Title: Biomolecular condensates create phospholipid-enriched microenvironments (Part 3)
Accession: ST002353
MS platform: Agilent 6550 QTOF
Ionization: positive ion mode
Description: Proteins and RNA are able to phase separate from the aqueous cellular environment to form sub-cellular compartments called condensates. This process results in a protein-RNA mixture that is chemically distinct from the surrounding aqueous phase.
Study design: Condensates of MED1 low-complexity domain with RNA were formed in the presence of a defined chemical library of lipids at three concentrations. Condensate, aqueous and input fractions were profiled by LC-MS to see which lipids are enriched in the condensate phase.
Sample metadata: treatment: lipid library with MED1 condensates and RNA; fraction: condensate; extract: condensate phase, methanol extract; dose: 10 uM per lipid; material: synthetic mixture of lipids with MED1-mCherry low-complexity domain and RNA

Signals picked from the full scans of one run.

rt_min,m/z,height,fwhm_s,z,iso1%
0.60,308.117,5.3e5,6,1,18
0.60,346.010,4.2e5,3,-,-
0.60,638.101,3.3e5,6,1,25
0.60,251.237,3.0e5,24,1,19
0.60,237.221,1.7e5,21,-,-
0.60,317.057,1.2e5,4,-,-
0.60,674.463,1.2e5,3,-,-
0.60,329.096,1.2e5,5,-,-
0.60,338.342,1.1e5,5,-,-
0.60,291.266,9.9e4,22,-,-
0.60,149.023,9.0e4,42,-,-
0.60,277.252,9.0e4,11,-,-
0.60,225.149,8.9e4,42,-,-
0.60,263.236,8.8e4,26,-,-
0.60,129.066,8.5e4,17,-,-
0.61,321.130,4.9e5,20,1,13
0.61,325.201,2.1e5,42,1,23
0.61,311.186,1.7e5,13,-,-
0.61,420.332,1.6e5,41,1,27
0.61,221.117,1.6e5,42,-,-
0.61,223.206,1.2e5,31,-,-
0.61,249.108,1.1e5,10,-,-
0.61,292.114,7.8e4,22,-,-
0.61,609.146,7.2e4,10,-,-
0.63,315.081,7.0e5,17,1,12
0.63,930.192,3.0e5,17,1,35
0.63,201.103,1.5e5,15,1,17
0.63,311.203,1.4e5,12,-,-
0.63,419.088,9.5e4,13,-,-
0.63,901.237,8.7e4,17,1,33
0.63,209.117,7.9e4,42,-,-
0.65,237.113,5.8e5,42,1,16
0.71,293.175,3.2e6,41,1,14
0.71,260.165,9.3e4,25,-,-
0.71,60.044,8.2e4,45,-,-
0.73,293.100,2.2e7,38,-,-
0.74,160.060,2.4e5,32,-,-
0.74,371.075,1.3e5,17,-,-
0.76,331.054,7.9e4,19,-,-
0.81,294.102,3.4e6,33,1,17
0.81,235.093,1.8e5,19,-,-
0.81,159.077,8.8e4,16,-,-
0.81,132.066,7.3e4,33,-,-
0.83,189.087,2.0e5,13,-,-
0.83,187.072,1.1e5,15,-,-
0.86,773.587,1.3e5,39,1,60
0.88,415.212,1.0e5,41,-,-
0.89,310.202,8.8e5,41,-,-
0.89,294.206,5.0e5,42,-,-
0.89,311.198,1.9e5,11,-,-
0.89,266.212,1.0e5,40,-,-
0.89,277.181,7.0e4,42,-,-
1.04,674.463,1.5e5,23,1,42
1.04,440.268,7.6e4,14,1,27
1.06,377.036,4.2e5,15,1,21
1.06,391.052,2.9e5,15,1,21
1.16,792.629,1.3e5,20,1,61
1.16,475.298,9.4e4,17,1,30
1.16,492.324,7.6e4,16,1,33
1.19,311.195,2.1e5,7,-,-
1.19,292.191,9.7e4,41,-,-
1.19,238.144,7.3e4,41,-,-
1.21,504.324,4.6e5,13,1,32
1.21,220.170,1.0e5,42,1,21
1.21,487.297,8.9e4,12,1,31
1.21,321.315,8.7e4,42,1,22
1.21,250.987,7.2e4,12,-,-
1.24,654.453,2.7e5,5,1,44
1.26,853.379,2.6e5,5,1,55
1.27,927.427,2.2e5,5,1,55
1.29,869.375,3.8e6,7,1,58
1.29,801.553,1.7e5,7,1,51
1.29,721.507,7.3e4,9,1,49
1.31,885.370,1.8e6,7,1,54
1.31,902.396,5.0e5,7,1,59
1.32,663.455,2.1e6,7,1,44
1.32,680.480,1.3e5,8,1,47
1.34,654.334,6.9e5,6,1,37
1.34,492.347,2.7e5,6,1,36
1.34,637.306,2.5e5,6,1,37
1.34,896.465,1.9e5,6,1,51
1.36,531.408,3.0e5,6,1,33
1.36,420.331,1.9e5,5,1,28
1.36,842.454,1.3e5,5,1,47
1.36,391.284,1.2e5,6,1,29
1.36,604.384,9.7e4,6,1,38
1.37,818.361,4.9e5,5,1,46
1.37,556.275,4.8e5,5,1,29
1.37,354.983,2.2e5,5,1,14
1.37,641.445,8.4e4,6,1,44
1.39,484.255,3.4e6,5,1,25
1.39,485.287,7.9e5,4,1,27
1.39,502.316,7.0e5,5,1,30
1.39,395.207,2.1e5,7,1,23
1.39,636.359,1.4e5,6,1,37
1.39,506.241,8.5e4,4,-,-
1.39,543.342,7.6e4,5,1,42
1.41,448.254,5.5e5,7,1,23
1.41,564.338,3.8e5,5,1,29
1.41,392.255,2.4e5,6,-,-
